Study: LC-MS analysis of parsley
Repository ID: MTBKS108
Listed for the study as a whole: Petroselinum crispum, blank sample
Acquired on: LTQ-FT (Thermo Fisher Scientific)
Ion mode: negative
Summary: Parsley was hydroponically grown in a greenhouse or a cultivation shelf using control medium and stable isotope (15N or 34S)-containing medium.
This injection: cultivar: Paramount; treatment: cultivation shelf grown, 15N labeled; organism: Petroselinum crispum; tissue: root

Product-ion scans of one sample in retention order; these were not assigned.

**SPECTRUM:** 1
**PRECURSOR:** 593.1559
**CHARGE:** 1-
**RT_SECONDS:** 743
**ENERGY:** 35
(431.1942; 13) (472.9406; 13) (503.3244; 999)
//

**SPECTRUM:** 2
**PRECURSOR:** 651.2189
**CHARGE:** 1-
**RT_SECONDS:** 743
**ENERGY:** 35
(503.2217; 999) (504.3358; 10)
//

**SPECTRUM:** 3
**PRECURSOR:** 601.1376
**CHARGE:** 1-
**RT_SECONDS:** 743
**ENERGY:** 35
(179.0809; 16) (259.0780; 60) (323.1581; 36) (421.1907; 14) (439.1679; 126) (503.2800; 999) (583.2150; 166)
//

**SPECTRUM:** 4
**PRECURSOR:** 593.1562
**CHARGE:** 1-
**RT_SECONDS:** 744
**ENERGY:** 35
(247.0715; 20) (249.2228; 22) (389.2404; 42) (431.2763; 26) (502.5283; 52) (503.2857; 999)
//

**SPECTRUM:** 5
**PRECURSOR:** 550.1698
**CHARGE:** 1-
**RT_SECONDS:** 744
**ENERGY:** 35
(503.8166; 410) (504.4201; 999)
//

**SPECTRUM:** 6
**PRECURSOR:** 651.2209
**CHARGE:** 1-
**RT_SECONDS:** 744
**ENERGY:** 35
(503.2563; 999) (504.3204; 13)
//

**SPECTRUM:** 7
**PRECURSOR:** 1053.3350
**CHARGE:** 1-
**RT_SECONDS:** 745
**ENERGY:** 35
(894.9720; 999)
//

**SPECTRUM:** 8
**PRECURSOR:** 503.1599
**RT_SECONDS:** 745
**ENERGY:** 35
(142.9539; 17) (160.8822; 51) (179.0002; 194) (221.0905; 243) (249.1507; 174) (262.2412; 22) (262.9196; 89) (323.1636; 999)
(341.1634; 133) (485.2504; 15)
//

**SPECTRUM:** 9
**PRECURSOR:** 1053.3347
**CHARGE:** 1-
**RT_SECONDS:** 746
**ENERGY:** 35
(608.0649; 999)
//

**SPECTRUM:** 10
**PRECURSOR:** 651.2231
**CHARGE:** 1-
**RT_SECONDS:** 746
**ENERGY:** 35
(503.2500; 999)
//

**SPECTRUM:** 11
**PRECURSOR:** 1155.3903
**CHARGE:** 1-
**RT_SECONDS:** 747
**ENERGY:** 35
(793.6809; 999) (1135.9075; 286)
//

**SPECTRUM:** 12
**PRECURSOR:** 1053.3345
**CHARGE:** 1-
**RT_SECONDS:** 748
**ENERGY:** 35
(609.3026; 999) (643.3338; 328)
//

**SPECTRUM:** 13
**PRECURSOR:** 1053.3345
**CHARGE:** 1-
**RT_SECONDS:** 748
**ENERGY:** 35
(990.7471; 999)
//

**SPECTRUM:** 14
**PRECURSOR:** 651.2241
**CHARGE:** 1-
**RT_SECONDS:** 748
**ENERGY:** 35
(503.2667; 999)
//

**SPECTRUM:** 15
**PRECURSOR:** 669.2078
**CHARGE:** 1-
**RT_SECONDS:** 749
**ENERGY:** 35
(503.4531; 999)
//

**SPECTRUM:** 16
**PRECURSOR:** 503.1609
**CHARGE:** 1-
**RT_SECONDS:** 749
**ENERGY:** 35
(143.0492; 17) (161.0259; 29) (179.0048; 252) (221.1039; 294) (249.1510; 176) (262.8348; 125) (323.1111; 999) (341.2159; 204)
(485.2501; 14)
//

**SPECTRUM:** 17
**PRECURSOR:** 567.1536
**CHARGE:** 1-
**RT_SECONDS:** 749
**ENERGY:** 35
(325.1113; 65) (404.8057; 58) (405.4307; 26) (503.3458; 999)
//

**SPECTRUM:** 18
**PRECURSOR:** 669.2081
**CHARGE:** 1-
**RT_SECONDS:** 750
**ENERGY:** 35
(387.1539; 179) (503.2653; 999) (533.2623; 201)
//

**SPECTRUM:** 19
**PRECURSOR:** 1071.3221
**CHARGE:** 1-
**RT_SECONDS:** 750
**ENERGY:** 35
(962.0990; 999)
//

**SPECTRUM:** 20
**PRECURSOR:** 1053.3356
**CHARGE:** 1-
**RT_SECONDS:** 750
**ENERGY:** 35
(610.2386; 629) (990.2085; 999)
//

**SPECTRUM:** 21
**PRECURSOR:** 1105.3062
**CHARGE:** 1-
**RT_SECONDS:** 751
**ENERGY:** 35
(744.1790; 20) (893.7694; 57) (1066.0154; 69) (1086.1392; 999)
//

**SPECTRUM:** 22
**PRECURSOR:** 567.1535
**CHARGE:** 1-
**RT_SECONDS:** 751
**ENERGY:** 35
(325.0127; 19) (405.2159; 122) (503.2941; 999)
//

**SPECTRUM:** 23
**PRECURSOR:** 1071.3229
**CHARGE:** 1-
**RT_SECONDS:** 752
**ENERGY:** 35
(1051.4651; 999)
//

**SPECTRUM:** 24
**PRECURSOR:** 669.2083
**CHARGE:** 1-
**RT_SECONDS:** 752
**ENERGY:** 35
(327.2164; 182) (387.1615; 91) (503.2708; 999) (533.3026; 199) (541.4094; 115) (650.9353; 161)
//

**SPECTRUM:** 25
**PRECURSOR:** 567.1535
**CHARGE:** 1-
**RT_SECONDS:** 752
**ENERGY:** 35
(324.1867; 29) (325.0462; 19) (406.1441; 63) (503.2936; 358) (504.3315; 999)
//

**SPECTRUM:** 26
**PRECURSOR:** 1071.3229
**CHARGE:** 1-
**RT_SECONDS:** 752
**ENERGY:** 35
(548.3646; 227) (908.5280; 999)
//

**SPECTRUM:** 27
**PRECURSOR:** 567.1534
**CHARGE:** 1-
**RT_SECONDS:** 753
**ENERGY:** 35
(325.0988; 54) (404.9280; 37) (503.2009; 999) (504.3325; 13)
//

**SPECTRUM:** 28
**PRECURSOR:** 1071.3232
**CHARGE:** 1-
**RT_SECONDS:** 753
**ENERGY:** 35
(939.7211; 999)
//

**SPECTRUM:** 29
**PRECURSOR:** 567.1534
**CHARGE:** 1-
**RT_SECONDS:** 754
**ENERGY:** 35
(324.0450; 12) (325.0619; 12) (405.2560; 31) (406.1180; 56) (503.2130; 603) (504.1922; 999) (504.9300; 29)
//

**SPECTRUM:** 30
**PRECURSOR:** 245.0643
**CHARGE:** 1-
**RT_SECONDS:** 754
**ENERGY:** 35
(78.8772; 20) (153.0165; 999) (170.9331; 199) (175.0838; 82) (183.0224; 22) (197.9144; 35) (208.9644; 38) (217.7831; 14)
(224.9643; 16) (227.1201; 40)
//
